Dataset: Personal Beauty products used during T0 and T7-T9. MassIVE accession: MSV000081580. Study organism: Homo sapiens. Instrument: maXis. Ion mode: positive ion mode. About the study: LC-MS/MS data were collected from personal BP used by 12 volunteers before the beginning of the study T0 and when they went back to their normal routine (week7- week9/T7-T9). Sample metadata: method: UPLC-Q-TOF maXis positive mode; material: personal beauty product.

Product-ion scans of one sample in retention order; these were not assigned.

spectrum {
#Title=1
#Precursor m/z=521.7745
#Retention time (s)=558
|m/z|I(rel)|
|:---|:---|
|463.1741|54|
|456.8424|70|
|346.7868|47|
|254.8234|53|
|230.9223|56|
|192.8998|42|
|190.9057|100|
|185.8878|42|
|164.9158|46|
|162.9102|48|
}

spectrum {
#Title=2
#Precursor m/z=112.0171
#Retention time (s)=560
|m/z|I(rel)|
|:---|:---|
|110.0747|33|
|109.0157|61|
|106.0091|56|
|101.0128|68|
|100.0143|48|
|98.0056|100|
|95.0591|45|
|88.0060|41|
}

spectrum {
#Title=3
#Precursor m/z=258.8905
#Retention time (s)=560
|m/z|I(rel)|
|:---|:---|
|257.1949|15|
|257.1390|24|
|253.9040|14|
|253.0463|19|
|251.9060|15|
|243.1054|24|
|217.8771|13|
|135.0946|11|
|117.9575|18|
|90.9772|100|
}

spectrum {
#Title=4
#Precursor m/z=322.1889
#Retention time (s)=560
|m/z|I(rel)|
|:---|:---|
|322.1917|100|
|320.2955|29|
|262.8705|31|
|257.8696|40|
|252.8756|41|
|225.1227|44|
|170.8140|37|
|169.1060|33|
|160.1160|44|
|155.1021|44|
}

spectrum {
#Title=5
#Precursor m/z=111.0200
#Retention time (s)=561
|m/z|I(rel)|
|:---|:---|
|109.0177|38|
|108.9430|12|
|101.1188|34|
|98.9633|32|
|98.0065|66|
|97.0081|100|
|87.0018|64|
|75.0318|9|
}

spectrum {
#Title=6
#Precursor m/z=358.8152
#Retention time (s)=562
|m/z|I(rel)|
|:---|:---|
|357.1550|35|
|357.1249|94|
|319.9185|36|
|310.8770|34|
|246.8892|36|
|208.9099|36|
|191.9014|42|
|190.9048|100|
|162.9077|42|
|90.9773|29|
}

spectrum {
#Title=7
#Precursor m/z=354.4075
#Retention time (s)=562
|m/z|I(rel)|
|:---|:---|
|310.8350|75|
|290.8253|69|
|287.8158|64|
|226.9459|70|
|222.1498|92|
|216.9348|89|
|195.1370|98|
|189.0535|94|
|186.9465|98|
|154.0838|100|
}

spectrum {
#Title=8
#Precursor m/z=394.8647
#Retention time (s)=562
|m/z|I(rel)|
|:---|:---|
|351.2995|62|
|325.7873|51|
|251.1808|63|
|251.1588|58|
|184.8837|62|
|169.0802|58|
|159.9626|64|
|158.9642|100|
|151.0121|57|
|136.1225|52|
}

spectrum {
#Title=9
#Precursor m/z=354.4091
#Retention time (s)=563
|m/z|I(rel)|
|:---|:---|
|354.4127|100|
|350.2796|17|
|339.2286|14|
|312.8257|17|
|289.9041|13|
|284.8122|27|
|216.1320|22|
|213.1350|18|
|158.9636|15|
|140.8340|13|
}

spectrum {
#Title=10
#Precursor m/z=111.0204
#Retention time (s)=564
|m/z|I(rel)|
|:---|:---|
|111.0194|56|
|109.0184|61|
|107.0094|54|
|106.0158|100|
|101.0068|51|
|100.0158|97|
|98.0071|89|
|97.0092|51|
|88.9990|44|
|74.9370|55|
}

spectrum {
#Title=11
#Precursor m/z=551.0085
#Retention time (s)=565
|m/z|I(rel)|
|:---|:---|
|539.5149|69|
|537.0105|79|
|534.6727|76|
|284.8352|66|
|205.1370|66|
|202.9646|79|
|184.8836|100|
|164.9158|69|
|163.0066|75|
|160.0605|87|
}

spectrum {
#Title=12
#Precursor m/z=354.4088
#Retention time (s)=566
|m/z|I(rel)|
|:---|:---|
|354.4090|100|
|340.2500|10|
|307.2488|14|
|295.7443|12|
|284.8383|16|
|190.9012|9|
|184.8861|18|
|158.9657|17|
|136.9702|8|
|87.9798|17|
}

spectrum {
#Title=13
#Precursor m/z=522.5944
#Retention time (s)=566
|m/z|I(rel)|
|:---|:---|
|522.5940|100|
|520.5906|24|
|326.7958|28|
|310.9011|33|
|285.2646|25|
|284.8282|26|
|283.1799|23|
|218.9168|25|
|201.0374|25|
|184.8898|31|
}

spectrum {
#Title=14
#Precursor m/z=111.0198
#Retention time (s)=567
|m/z|I(rel)|
|:---|:---|
|109.0177|100|
|108.9637|38|
|108.8994|52|
|106.0144|70|
|88.0041|94|
}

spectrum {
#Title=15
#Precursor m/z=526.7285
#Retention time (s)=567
|m/z|I(rel)|
|:---|:---|
|501.3756|33|
|466.0064|29|
|410.7458|29|
|342.7669|49|
|285.2750|29|
|284.8103|31|
|190.9023|100|
|184.8843|30|
|177.1145|34|
|158.9583|30|
}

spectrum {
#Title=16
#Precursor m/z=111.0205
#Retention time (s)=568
|m/z|I(rel)|
|:---|:---|
|111.0174|100|
|109.0198|42|
|107.9575|23|
|107.0136|41|
|106.0164|36|
|105.0219|52|
|100.0115|98|
|97.0115|61|
|92.9850|52|
|88.0041|50|
}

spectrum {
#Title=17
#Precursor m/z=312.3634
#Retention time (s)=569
|m/z|I(rel)|
|:---|:---|
|312.3632|100|
|293.1760|27|
|291.0185|18|
|254.8393|12|
|250.8658|17|
|238.0056|14|
|185.9041|4|
|184.8971|19|
|107.9717|22|
|80.9490|16|
}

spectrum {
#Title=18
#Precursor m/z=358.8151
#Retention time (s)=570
|m/z|I(rel)|
|:---|:---|
|357.2173|54|
|357.1252|100|
|336.9402|44|
|300.8954|48|
|218.9232|53|
|208.9119|55|
|190.9067|60|
|188.0681|44|
|184.8911|54|
|119.0678|45|
}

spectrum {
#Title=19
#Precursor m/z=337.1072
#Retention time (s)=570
|m/z|I(rel)|
|:---|:---|
|337.1050|100|
|321.1181|35|
|248.8800|47|
|191.9043|53|
|190.8977|25|
|184.8907|58|
}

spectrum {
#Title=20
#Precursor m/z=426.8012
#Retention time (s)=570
|m/z|I(rel)|
|:---|:---|
|397.2253|51|
|375.8171|52|
|365.1872|48|
|330.7870|62|
|312.8432|46|
|244.8475|54|
|242.8545|52|
|185.8853|46|
|147.0178|54|
|90.9755|100|
}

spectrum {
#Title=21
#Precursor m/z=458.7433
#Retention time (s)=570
|m/z|I(rel)|
|:---|:---|
|457.1234|98|
|372.7365|62|
|345.7883|100|
|320.8688|89|
|290.8221|81|
|247.9212|62|
|190.9004|73|
|181.9465|63|
|177.0273|67|
|126.0883|81|
}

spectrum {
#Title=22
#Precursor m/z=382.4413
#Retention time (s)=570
|m/z|I(rel)|
|:---|:---|
|382.4380|100|
|341.1755|20|
|340.3535|15|
|315.1964|14|
|284.8423|15|
|216.9188|18|
|216.0208|16|
|184.8907|15|
|177.0617|18|
|120.9909|19|
}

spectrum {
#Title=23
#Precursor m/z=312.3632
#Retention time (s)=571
|m/z|I(rel)|
|:---|:---|
|312.3645|100|
|271.1702|13|
|185.8879|26|
|184.8939|23|
|158.9660|12|
|133.0849|17|
|108.9472|24|
}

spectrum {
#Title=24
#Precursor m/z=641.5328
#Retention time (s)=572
|m/z|I(rel)|
|:---|:---|
|641.5304|100|
|575.7804|33|
|446.7144|29|
|306.9010|29|
|304.8948|32|
|273.1807|24|
|206.0350|27|
|200.9448|24|
|138.9036|26|
|98.9871|39|
}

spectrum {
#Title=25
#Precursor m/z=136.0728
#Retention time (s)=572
|m/z|I(rel)|
|:---|:---|
|132.9657|71|
|118.0460|82|
|117.9585|100|
|109.0779|80|
}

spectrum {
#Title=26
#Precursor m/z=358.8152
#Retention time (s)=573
|m/z|I(rel)|
|:---|:---|
|357.1358|43|
|356.8842|44|
|315.1500|38|
|310.8346|35|
|198.0160|41|
|192.9077|42|
|190.9015|100|
|165.1098|39|
|163.0776|38|
|154.0885|55|
}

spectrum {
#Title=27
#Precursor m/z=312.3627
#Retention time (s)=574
|m/z|I(rel)|
|:---|:---|
|312.3654|100|
|253.8437|16|
|242.0000|8|
|185.8851|15|
|184.8900|14|
|155.0575|15|
|148.9305|15|
}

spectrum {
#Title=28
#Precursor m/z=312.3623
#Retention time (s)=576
|m/z|I(rel)|
|:---|:---|
|312.3615|100|
|297.1577|18|
|294.9344|18|
|289.0880|20|
|250.9062|17|
|185.8874|10|
|184.9832|22|
|134.8402|14|
|132.8531|16|
|90.9771|17|
}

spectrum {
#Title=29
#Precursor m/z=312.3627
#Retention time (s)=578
|m/z|I(rel)|
|:---|:---|
|312.3622|100|
|310.3310|23|
|242.8703|20|
|220.8632|20|
|194.8709|25|
|184.8880|26|
|176.0054|21|
|164.9034|22|
|116.9687|23|
|90.9718|22|
}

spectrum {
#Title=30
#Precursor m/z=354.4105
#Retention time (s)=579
|m/z|I(rel)|
|:---|:---|
|354.4095|100|
|242.8672|15|
|228.8821|15|
|216.9278|16|
|188.9035|12|
|158.9738|15|
|142.9488|19|
|120.9889|21|
|111.0700|15|
|90.9767|23|
}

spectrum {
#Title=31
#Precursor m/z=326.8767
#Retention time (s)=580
|m/z|I(rel)|
|:---|:---|
|325.2819|60|
|285.3425|40|
|262.8997|34|
|261.8982|76|
|233.8956|44|
|204.8555|38|
|158.9652|99|
|106.9500|34|
|100.9610|47|
|90.9776|100|
}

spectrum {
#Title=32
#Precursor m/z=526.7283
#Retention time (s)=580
|m/z|I(rel)|
|:---|:---|
|524.6038|85|
|523.5980|57|
|432.7746|44|
|339.9722|43|
|324.8087|44|
|291.8673|61|
|272.8622|45|
|190.8985|100|
|184.8892|77|
|133.0851|57|
}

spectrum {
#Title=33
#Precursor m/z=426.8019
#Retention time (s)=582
|m/z|I(rel)|
|:---|:---|
|378.8210|39|
|327.9940|51|
|324.8047|39|
|314.7586|31|
|312.8358|38|
|310.8383|41|
|243.8498|36|
|190.9030|34|
|96.9250|48|
|90.9763|100|
}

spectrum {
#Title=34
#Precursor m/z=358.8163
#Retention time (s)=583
|m/z|I(rel)|
|:---|:---|
|288.1767|34|
|190.9048|100|
|188.9059|33|
|162.9077|34|
|150.0901|42|
|138.9106|31|
|133.9854|31|
|105.0382|45|
|103.0974|31|
|87.9780|28|
}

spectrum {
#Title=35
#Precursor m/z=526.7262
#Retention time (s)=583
|m/z|I(rel)|
|:---|:---|
|524.6093|24|
|523.5945|39|
|476.7319|23|
|388.8640|29|
|270.8658|30|
|208.9156|36|
|191.9014|27|
|190.9027|100|
|184.8836|31|
|107.9637|24|
}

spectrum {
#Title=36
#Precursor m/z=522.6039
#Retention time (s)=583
|m/z|I(rel)|
|:---|:---|
|381.3358|43|
|358.8099|36|
|290.8320|36|
|285.8125|42|
|283.1736|45|
|226.9545|48|
|210.0925|39|
|190.8976|100|
|190.0251|47|
|182.9022|37|
}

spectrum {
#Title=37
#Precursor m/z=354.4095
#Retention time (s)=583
|m/z|I(rel)|
|:---|:---|
|354.4088|100|
|333.9543|21|
|329.1544|23|
|285.8394|34|
|226.9491|24|
|219.9213|20|
|181.9544|20|
|177.8799|29|
|151.0585|25|
|90.9756|21|
}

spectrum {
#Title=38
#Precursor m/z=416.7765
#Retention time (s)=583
|m/z|I(rel)|
|:---|:---|
|414.3355|35|
|391.7799|35|
|350.7966|50|
|336.7831|54|
|312.8253|45|
|285.8125|34|
|280.8900|42|
|260.9337|41|
|171.1363|35|
|107.9658|100|
}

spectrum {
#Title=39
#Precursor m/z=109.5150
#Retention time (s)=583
|m/z|I(rel)|
|:---|:---|
|99.9546|100|
}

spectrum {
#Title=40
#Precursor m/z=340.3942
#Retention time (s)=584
|m/z|I(rel)|
|:---|:---|
|340.3934|100|
|338.3353|5|
|331.7491|5|
|324.1852|6|
|255.2965|4|
|233.0236|4|
|226.9488|6|
|221.9187|6|
|139.9576|7|
|125.9431|7|
}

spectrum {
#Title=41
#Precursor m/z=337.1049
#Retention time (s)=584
|m/z|I(rel)|
|:---|:---|
|337.1004|100|
|319.2893|26|
|310.9014|20|
|268.8442|41|
|242.8388|29|
|200.9531|26|
|169.1344|40|
|109.0987|38|
}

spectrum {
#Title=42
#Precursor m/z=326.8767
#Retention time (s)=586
|m/z|I(rel)|
|:---|:---|
|325.2746|34|
|286.8991|25|
|284.8167|26|
|282.9028|25|
|261.8961|25|
|238.8836|29|
|233.9089|26|
|160.9093|25|
|158.9634|100|
|90.9764|45|
}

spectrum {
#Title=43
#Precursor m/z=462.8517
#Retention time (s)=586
|m/z|I(rel)|
|:---|:---|
|324.7869|43|
|295.0989|42|
|227.9533|43|
|226.9938|36|
|226.9530|55|
|184.8864|38|
|158.9648|96|
|148.9379|40|
|113.1304|41|
|90.9749|100|
}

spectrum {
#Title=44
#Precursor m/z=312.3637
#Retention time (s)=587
|m/z|I(rel)|
|:---|:---|
|312.3635|100|
|310.1260|17|
|302.9885|18|
|245.1492|16|
|244.8412|22|
|243.9337|15|
|184.8837|17|
|174.9412|22|
|168.0426|29|
|80.9454|17|
}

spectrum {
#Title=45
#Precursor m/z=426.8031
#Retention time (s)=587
|m/z|I(rel)|
|:---|:---|
|382.7625|56|
|355.8262|49|
|312.8349|58|
|258.8889|51|
|248.1840|89|
|244.8497|46|
|191.9014|57|
|190.9003|91|
|120.9821|44|
|90.9790|100|
}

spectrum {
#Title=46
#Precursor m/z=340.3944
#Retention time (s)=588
|m/z|I(rel)|
|:---|:---|
|340.3944|100|
|320.9292|7|
|316.1853|6|
|303.3070|5|
|281.1367|6|
|275.3107|7|
|268.8900|6|
|213.1407|5|
|190.9031|6|
|80.9472|6|
}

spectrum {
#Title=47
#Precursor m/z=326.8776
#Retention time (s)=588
|m/z|I(rel)|
|:---|:---|
|325.2633|62|
|285.9101|37|
|279.9026|69|
|239.9880|45|
|190.9031|38|
|158.9622|73|
|144.1800|48|
|125.0323|46|
|90.9767|100|
|79.9896|55|
}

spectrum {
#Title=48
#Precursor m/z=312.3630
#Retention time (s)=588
|m/z|I(rel)|
|:---|:---|
|312.3640|100|
|288.8691|17|
|268.1082|15|
|225.0542|19|
|220.1396|17|
|214.1402|16|
|211.1832|18|
|184.8810|15|
|179.1416|16|
|177.1119|17|
}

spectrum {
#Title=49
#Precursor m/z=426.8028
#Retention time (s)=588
|m/z|I(rel)|
|:---|:---|
|404.1811|33|
|368.4219|42|
|323.3841|30|
|289.9107|40|
|284.8086|54|
|258.8954|34|
|258.0867|35|
|158.9635|36|
|134.9999|34|
|90.9761|100|
}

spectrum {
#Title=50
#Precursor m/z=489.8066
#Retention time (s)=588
|m/z|I(rel)|
|:---|:---|
|453.8028|58|
|381.8074|81|
|318.8090|62|
|317.8170|62|
|251.8082|64|
|206.8891|59|
|184.8873|90|
|158.9635|100|
|150.9319|58|
|90.9774|57|
}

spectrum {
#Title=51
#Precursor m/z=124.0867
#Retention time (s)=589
|m/z|I(rel)|
|:---|:---|
|124.1645|4|
|124.0868|100|
|124.0582|4|
|124.0369|23|
|123.9645|11|
|123.0961|15|
}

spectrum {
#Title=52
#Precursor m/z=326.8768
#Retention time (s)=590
|m/z|I(rel)|
|:---|:---|
|325.2756|51|
|281.9000|19|
|264.8981|19|
|261.8976|23|
|245.8871|19|
|233.8951|20|
|208.8608|23|
|159.9649|21|
|158.9648|70|
|90.9763|100|
}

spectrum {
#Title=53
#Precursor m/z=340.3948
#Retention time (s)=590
|m/z|I(rel)|
|:---|:---|
|340.3920|100|
|338.3349|8|
|338.1156|9|
|283.3305|10|
|244.8439|11|
|219.0934|8|
|190.9000|9|
|190.0495|14|
|186.8864|6|
|135.0066|7|
}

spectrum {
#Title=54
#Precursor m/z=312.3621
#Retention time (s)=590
|m/z|I(rel)|
|:---|:---|
|312.3624|100|
|268.2640|14|
|252.8711|17|
|243.9429|18|
|175.9494|12|
|158.9632|18|
|107.9698|19|
}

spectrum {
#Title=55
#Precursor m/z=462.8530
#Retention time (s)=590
|m/z|I(rel)|
|:---|:---|
|447.4030|37|
|443.1828|41|
|394.8863|34|
|352.8043|37|
|351.1909|34|
|326.8872|42|
|226.9553|48|
|158.9630|100|
|132.9861|31|
|90.9793|35|
}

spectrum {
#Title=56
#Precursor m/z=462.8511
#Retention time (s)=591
|m/z|I(rel)|
|:---|:---|
|326.8785|73|
|226.9875|46|
|226.9501|86|
|195.1423|64|
|183.2059|45|
|159.9648|57|
|158.9664|56|
|133.0824|54|
|99.1195|55|
|90.9759|100|
}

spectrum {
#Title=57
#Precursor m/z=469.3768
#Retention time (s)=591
|m/z|I(rel)|
|:---|:---|
|469.3758|100|
|456.2175|29|
|401.2561|28|
|329.1251|28|
|326.8785|38|
|300.8637|34|
|252.8720|30|
|233.0233|32|
|184.9780|33|
|82.9428|30|
}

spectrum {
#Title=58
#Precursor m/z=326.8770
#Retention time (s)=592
|m/z|I(rel)|
|:---|:---|
|325.2688|42|
|310.1941|65|
|280.9203|42|
|257.0722|45|
|256.8938|42|
|230.8772|57|
|194.8668|51|
|182.8728|46|
|158.9639|65|
|90.9762|100|
}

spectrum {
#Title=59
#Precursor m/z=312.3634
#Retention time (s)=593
|m/z|I(rel)|
|:---|:---|
|312.3630|100|
|271.0885|6|
|243.9245|14|
|197.1864|8|
|188.9088|18|
|107.9680|19|
|90.9815|14|
}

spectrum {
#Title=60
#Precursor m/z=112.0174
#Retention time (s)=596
|m/z|I(rel)|
|:---|:---|
|110.0142|59|
|100.0162|83|
|97.0092|100|
|94.9390|39|
}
